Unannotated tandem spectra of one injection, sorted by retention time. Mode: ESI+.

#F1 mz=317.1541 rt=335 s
(81.0762) 231
(83.0910) 141
(93.0746) 114
(95.0905) 408
(97.1071) 231
(105.0735) 93
(107.0909) 115
(109.0689) 72
(109.1065) 264
(119.0922) 110
(120.0845) 75
(121.1049) 178
(123.1189) 152
(125.0979) 75
(133.1033) 143
(134.1047) 88
(135.1203) 231
(137.0636) 699
(138.0953) 180
(147.1216) 142
(149.0983) 68
(149.1366) 94
(161.1362) 160
(163.1504) 163
(167.1505) 68
(180.1052) 999
(181.1087) 156
(196.0687) 89
(206.0520) 210
(222.0465) 178
(224.0638) 263
(240.0570) 296
(242.0743) 178
(245.2294) 179
(258.0656) 90
(263.2429) 160

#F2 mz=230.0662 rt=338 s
(115.0585) 48
(128.0650) 38
(130.0332) 193
(130.0692) 37
(140.0535) 51
(147.0290) 38
(156.0845) 90
(158.0636) 439
(159.0305) 45
(159.0666) 34
(168.0473) 34
(169.0550) 422
(170.0623) 81
(174.0403) 212
(175.0252) 43
(182.0623) 35
(184.0796) 46
(196.0795) 49
(197.0871) 86
(202.0353) 810
(202.0699) 80
(203.0379) 84
(215.0425) 68
(230.0659) 999

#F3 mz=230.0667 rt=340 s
(128.0676) 52
(130.0331) 146
(130.0699) 41
(140.0526) 57
(154.0696) 44
(156.0834) 60
(158.0646) 325
(159.0316) 62
(168.0475) 44
(169.0553) 228
(170.0627) 67
(174.0413) 164
(175.0269) 54
(184.0253) 42
(184.0795) 72
(196.0838) 45
(197.0878) 91
(202.0357) 999
(202.0731) 62
(203.0406) 97
(215.0400) 99
(230.0661) 956

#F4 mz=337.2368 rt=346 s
(81.0759) 19
(91.0588) 12
(93.0749) 12
(95.0900) 21
(107.0923) 17
(128.9923) 10
(159.1240) 17
(161.1356) 16
(180.1056) 58
(213.0826) 17
(231.0931) 42
(232.0971) 14
(242.0759) 15
(256.0526) 10
(282.0297) 17
(283.0658) 31
(321.2603) 13
(335.2219) 190
(337.2363) 999

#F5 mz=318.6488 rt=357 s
(93.0748) 73
(95.0910) 133
(107.0903) 126
(109.1061) 57
(119.0898) 75
(133.1053) 92
(145.1066) 69
(147.1206) 132
(149.1366) 65
(157.1041) 56
(159.1216) 88
(161.1352) 49
(173.1343) 67
(174.0248) 65
(185.1349) 58
(192.0367) 56
(199.1551) 54
(202.0212) 152
(203.9984) 67
(210.0473) 162
(213.1694) 74
(218.0196) 64
(220.0339) 139
(222.0092) 95
(228.0569) 124
(236.0278) 53
(238.0426) 215
(240.0191) 54
(246.0098) 161
(254.0366) 92
(256.0507) 245
(264.0203) 375
(265.0251) 57
(282.0313) 999
(283.0350) 110
(300.0423) 179

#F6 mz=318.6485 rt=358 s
(81.0757) 85
(91.0564) 84
(95.0900) 93
(105.0744) 258
(107.0905) 141
(109.1066) 117
(119.0883) 144
(121.1055) 113
(131.0889) 112
(133.1040) 135
(145.1059) 197
(147.1201) 139
(159.1191) 268
(161.1357) 115
(171.1199) 91
(173.1357) 86
(192.0367) 108
(199.1520) 142
(202.0220) 290
(204.0019) 96
(210.0472) 157
(220.0318) 125
(222.0101) 223
(228.0555) 139
(236.0253) 109
(238.0428) 319
(239.1800) 90
(240.0216) 130
(246.0130) 240
(254.0344) 166
(254.2044) 111
(256.0505) 247
(264.0210) 500
(282.0299) 999
(283.0297) 116
(300.0408) 215

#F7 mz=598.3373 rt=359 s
(146.0639) 401
(147.0670) 43
(162.0586) 999
(163.0624) 101
(190.0531) 657
(191.0574) 75
(192.0695) 46
(208.0635) 906
(209.0664) 126
(245.1545) 72
(355.2652) 746
(356.2692) 253

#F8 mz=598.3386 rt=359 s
(146.0642) 253
(162.0591) 999
(163.0612) 89
(190.0536) 549
(191.0569) 68
(208.0636) 721
(209.0664) 80
(245.1569) 47
(355.2655) 646
(356.2682) 192

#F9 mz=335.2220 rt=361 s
(121.0352) 49
(123.0845) 72
(135.0863) 57
(151.0790) 999
(152.0850) 93
(173.1328) 58
(177.0953) 49
(191.1108) 185
(247.0862) 55
(294.2474) 70
(335.2229) 591

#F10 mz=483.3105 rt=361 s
(95.0891) 25
(106.0697) 28
(109.1062) 32
(119.0908) 28
(126.0278) 44
(135.1221) 45
(145.1046) 48
(149.0999) 281
(149.1361) 33
(150.1031) 35
(157.1046) 24
(159.1213) 27
(161.1371) 28
(175.1135) 27
(189.1293) 93
(203.1474) 30
(209.1195) 56
(215.1850) 26
(282.0317) 50
(299.2621) 57
(333.2396) 87
(335.1925) 130
(353.2003) 50
(354.2067) 25
(355.2597) 29
(409.3493) 32
(411.3344) 48
(435.2494) 50
(460.2052) 41
(461.2087) 33
(462.3377) 29
(465.2522) 38
(465.2997) 51
(478.2146) 51
(481.2996) 70
(483.3109) 999

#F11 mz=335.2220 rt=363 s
(119.0883) 55
(123.0855) 87
(135.0857) 44
(135.1218) 64
(151.0785) 999
(152.0820) 65
(177.0958) 71
(191.1096) 176
(335.2206) 259

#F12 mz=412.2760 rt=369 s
(95.0903) 77
(105.0735) 51
(107.0910) 72
(109.1056) 71
(119.0902) 71
(121.1051) 70
(133.1050) 82
(135.1216) 113
(147.1204) 114
(149.1357) 109
(159.1204) 43
(161.1357) 138
(163.1519) 78
(175.1529) 90
(177.1674) 46
(181.1251) 47
(189.1670) 59
(195.1410) 76
(201.1678) 59
(215.1820) 149
(221.1574) 72
(229.1982) 59
(235.1727) 55
(243.2140) 67
(247.1719) 138
(249.1885) 44
(261.1871) 96
(275.2033) 75
(321.2588) 58
(339.2685) 66
(357.2804) 999
(358.2839) 192
(395.2281) 60

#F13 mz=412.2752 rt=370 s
(93.0744) 44
(95.0905) 70
(107.0897) 68
(109.1053) 90
(119.0899) 52
(121.1050) 93
(123.1216) 41
(133.1055) 103
(135.1210) 127
(147.1208) 169
(149.1361) 122
(159.1209) 44
(161.1358) 128
(163.1529) 69
(175.1510) 97
(181.1252) 48
(189.1682) 65
(195.1421) 95
(201.1680) 65
(211.1513) 40
(215.1820) 118
(221.1559) 79
(229.1991) 43
(235.1733) 44
(243.2126) 88
(247.1731) 157
(249.1846) 43
(261.1863) 95
(275.2026) 81
(321.2590) 63
(339.2699) 89
(355.2639) 46
(356.2664) 47
(357.2805) 999
(358.2836) 220
(395.2283) 51

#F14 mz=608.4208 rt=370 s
(275.2022) 45
(339.2693) 43
(357.2804) 999
(358.2839) 267
(402.2626) 51
(410.2601) 42
(429.2329) 68
(431.2480) 166
(432.2519) 42
(447.2428) 255
(448.2464) 61
(449.2582) 346
(450.2615) 111
(465.2534) 51
(467.2689) 159
(468.2715) 48

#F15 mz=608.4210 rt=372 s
(215.1831) 47
(247.1705) 43
(275.2027) 46
(339.2701) 42
(357.2810) 999
(358.2842) 288
(359.2831) 42
(402.2633) 63
(410.2615) 54
(411.2669) 60
(413.2359) 47
(429.2324) 82
(431.2473) 157
(432.2541) 44
(447.2447) 289
(448.2448) 61
(449.2594) 410
(450.2607) 128
(465.2533) 56
(467.2696) 188
(468.2729) 53

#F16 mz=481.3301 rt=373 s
(95.0896) 8
(149.1009) 40
(150.1039) 8
(175.1151) 9
(189.1300) 10
(191.1077) 26
(211.1332) 10
(299.2596) 14
(306.2808) 178
(307.2850) 62
(308.2859) 8
(313.2154) 30
(314.2168) 10
(341.2097) 22
(342.2159) 9
(397.2731) 61
(398.2787) 34
(413.2374) 8
(432.2515) 20
(437.2642) 43
(438.2667) 16
(449.2639) 12
(450.2650) 12
(463.3225) 16
(479.2882) 10
(481.3301) 999

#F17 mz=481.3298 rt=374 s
(105.0732) 8
(109.1071) 8
(119.0911) 7
(121.1042) 9
(135.1212) 8
(145.1033) 7
(149.1009) 41
(150.1016) 6
(151.0775) 7
(163.1526) 7
(184.0788) 8
(189.1302) 12
(191.1075) 18
(299.2596) 10
(306.2808) 154
(307.2839) 62
(308.2857) 8
(313.2154) 22
(333.2391) 7
(341.2090) 15
(342.2160) 8
(397.2738) 72
(398.2772) 22
(414.2407) 12
(431.2480) 11
(432.2502) 21
(437.2658) 57
(438.2653) 16
(449.2628) 10
(450.2614) 11
(463.3194) 13
(467.2745) 6
(479.2747) 7
(479.3084) 6
(481.3300) 999

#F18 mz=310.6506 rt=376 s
(95.0905) 53
(105.0748) 57
(107.0903) 62
(119.0898) 84
(131.0886) 41
(133.1043) 68
(145.1054) 117
(147.1208) 99
(157.1054) 57
(159.1198) 93
(184.0119) 98
(185.1352) 71
(186.0249) 125
(199.1497) 74
(202.0197) 150
(204.0363) 150
(211.1517) 56
(213.1657) 66
(220.0309) 235
(222.0457) 172
(227.1811) 63
(230.0148) 243
(238.0414) 365
(239.0448) 53
(239.1815) 55
(240.0556) 212
(248.0250) 498
(249.0274) 51
(254.2055) 50
(266.0363) 999
(267.0400) 141
(284.0471) 177

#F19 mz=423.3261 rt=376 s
(93.0758) 40
(133.1049) 42
(149.0997) 999
(149.1347) 51
(150.1038) 121
(175.1194) 41
(189.1305) 122
(203.1440) 81
(245.1595) 51

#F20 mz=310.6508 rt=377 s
(105.0732) 44
(107.0899) 88
(119.0914) 73
(123.0494) 41
(131.0889) 45
(133.1054) 65
(145.1052) 89
(147.1199) 64
(157.1053) 47
(159.1206) 100
(171.1219) 47
(184.0100) 114
(185.1358) 62
(186.0256) 164
(199.1521) 106
(202.0206) 191
(204.0361) 163
(213.1674) 46
(220.0305) 295
(222.0468) 161
(227.1818) 90
(230.0150) 251
(238.0414) 439
(239.1833) 86
(240.0571) 260
(248.0254) 524
(249.0303) 84
(254.2074) 61
(266.0362) 999
(267.0395) 83
(284.0470) 145

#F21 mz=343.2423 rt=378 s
(81.0751) 26
(95.0895) 37
(105.0749) 58
(109.1045) 32
(119.0859) 37
(131.0901) 28
(137.1001) 27
(146.0652) 34
(149.0155) 30
(165.0209) 26
(165.0966) 34
(186.2237) 25
(248.0244) 26
(266.0343) 53
(302.2184) 26
(325.2203) 41
(335.1901) 82
(341.2051) 29
(341.3641) 26
(343.2472) 999

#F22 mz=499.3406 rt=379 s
(333.2433) 35
(357.2745) 14
(461.2909) 36
(461.7959) 25
(479.3167) 20
(496.3115) 15
(497.3210) 338
(497.8037) 63
(499.3398) 999

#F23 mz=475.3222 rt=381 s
(95.0885) 24
(104.1117) 29
(109.1063) 51
(119.0936) 28
(121.1036) 38
(131.0742) 64
(133.1046) 62
(135.1193) 28
(149.0996) 170
(150.1010) 30
(151.0792) 35
(151.1159) 24
(161.1289) 24
(165.0957) 47
(175.1152) 33
(184.0718) 24
(187.1492) 29
(189.1311) 85
(191.1099) 33
(201.0964) 27
(203.1455) 29
(306.2798) 43
(333.1884) 27
(413.2369) 82
(414.2373) 26
(431.2468) 134
(432.2529) 48
(439.2795) 67
(447.2313) 26
(449.2589) 219
(450.2580) 32
(467.2679) 70
(472.3419) 25
(473.2836) 51
(473.3246) 120
(475.3236) 999

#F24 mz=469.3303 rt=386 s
(91.0592) 38
(109.1063) 32
(133.1039) 50
(145.1051) 34
(147.1215) 59
(151.0796) 46
(161.1391) 31
(163.1531) 34
(184.0743) 32
(191.1085) 46
(201.1640) 32
(227.1104) 35
(255.2173) 32
(299.2618) 38
(315.2005) 35
(406.1970) 42
(412.3608) 36
(431.2487) 34
(467.3169) 132
(469.3311) 999

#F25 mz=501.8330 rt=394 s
(103.0796) 227
(104.1113) 527
(121.1062) 100
(125.0033) 126
(131.0743) 834
(149.1378) 168
(184.0744) 401
(194.1125) 118
(195.0073) 98
(201.0992) 248
(223.1306) 88
(230.1214) 155
(259.1360) 115
(369.1958) 125
(415.3195) 95
(443.2584) 107
(468.2992) 979
(468.8055) 443
(469.2935) 109
(481.3346) 96
(498.3271) 112
(499.3401) 999
(499.3719) 916

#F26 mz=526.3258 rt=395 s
(89.0634) 24
(95.0899) 24
(103.0795) 32
(104.1111) 68
(109.1072) 38
(117.0972) 22
(119.0933) 23
(126.0275) 23
(131.0745) 230
(133.1025) 25
(135.1191) 26
(142.0309) 53
(143.1113) 23
(165.0941) 111
(172.0786) 24
(174.0941) 27
(181.0830) 31
(184.0781) 64
(201.1016) 54
(222.1313) 38
(230.1196) 53
(269.1611) 27
(319.1746) 34
(435.2570) 25
(465.3118) 29
(469.2695) 59
(490.3139) 287
(490.8152) 224
(491.3138) 52
(523.3463) 23
(524.3287) 42
(524.3722) 83
(526.3231) 999

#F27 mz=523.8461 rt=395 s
(89.0665) 96
(103.0779) 294
(104.1121) 411
(105.1124) 89
(109.1069) 78
(117.0949) 232
(126.0279) 88
(131.0740) 607
(132.0769) 72
(133.0912) 83
(165.0945) 112
(184.0764) 596
(185.0821) 84
(194.1139) 108
(201.1002) 145
(223.1374) 95
(230.1189) 158
(239.1523) 105
(259.1417) 140
(369.1999) 141
(469.2671) 72
(490.3145) 999
(490.8149) 371
(491.3243) 83
(521.2590) 84
(521.3493) 157
(522.3258) 82

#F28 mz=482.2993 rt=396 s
(95.0919) 49
(103.0809) 39
(107.0886) 30
(109.1055) 46
(117.0953) 34
(121.1080) 32
(131.0750) 41
(145.1053) 35
(149.1004) 101
(160.0614) 33
(165.0949) 40
(174.0923) 35
(184.0767) 54
(189.1286) 65
(203.1425) 31
(210.1041) 35
(256.1681) 38
(259.1314) 31
(308.2971) 397
(309.2986) 60
(333.2415) 77
(371.2428) 31
(397.2750) 155
(398.2807) 54
(411.3320) 57
(425.2106) 32
(429.3371) 32
(446.2881) 243
(446.7927) 120
(463.2812) 52
(464.2809) 52
(479.2795) 67
(480.2844) 50
(480.3307) 34
(482.2983) 999

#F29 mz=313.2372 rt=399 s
(81.0765) 61
(93.0745) 102
(107.0898) 129
(109.1071) 54
(121.1069) 78
(159.1215) 93
(313.2373) 999

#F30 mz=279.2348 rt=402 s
(67.0597) 466
(79.0594) 273
(81.0752) 830
(91.0617) 71
(93.0757) 377
(95.0902) 999
(96.0960) 65
(105.0510) 90
(105.0738) 112
(107.0896) 202
(109.1061) 415
(117.0727) 75
(119.0907) 92
(121.1067) 298
(123.1213) 87
(131.0912) 186
(133.1066) 70
(135.0856) 65
(135.1206) 197
(145.1059) 80
(147.1210) 148
(149.1368) 82
(159.1239) 72
(163.1518) 70
(173.1396) 146
(209.1583) 60
(231.1533) 55
(255.1297) 63
(279.2385) 99

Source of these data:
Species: Mus musculus
Instrument: impact
Study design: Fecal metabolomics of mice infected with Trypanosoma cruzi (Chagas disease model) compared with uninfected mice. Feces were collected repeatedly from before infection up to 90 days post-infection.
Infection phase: post
Extract: 50% methanol
Material: feces
Time: day 64 post-infection
Health: Chagas disease (infected)
Treatment: Trypanosoma cruzi infection (CL+Luc)
Latitude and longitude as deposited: 32.84 N, 117.26 W
Method: LC-MS C18 positive ESI, maXis Impact
Tags: Chagas, fecal, Trypanosoma cruzi
Repository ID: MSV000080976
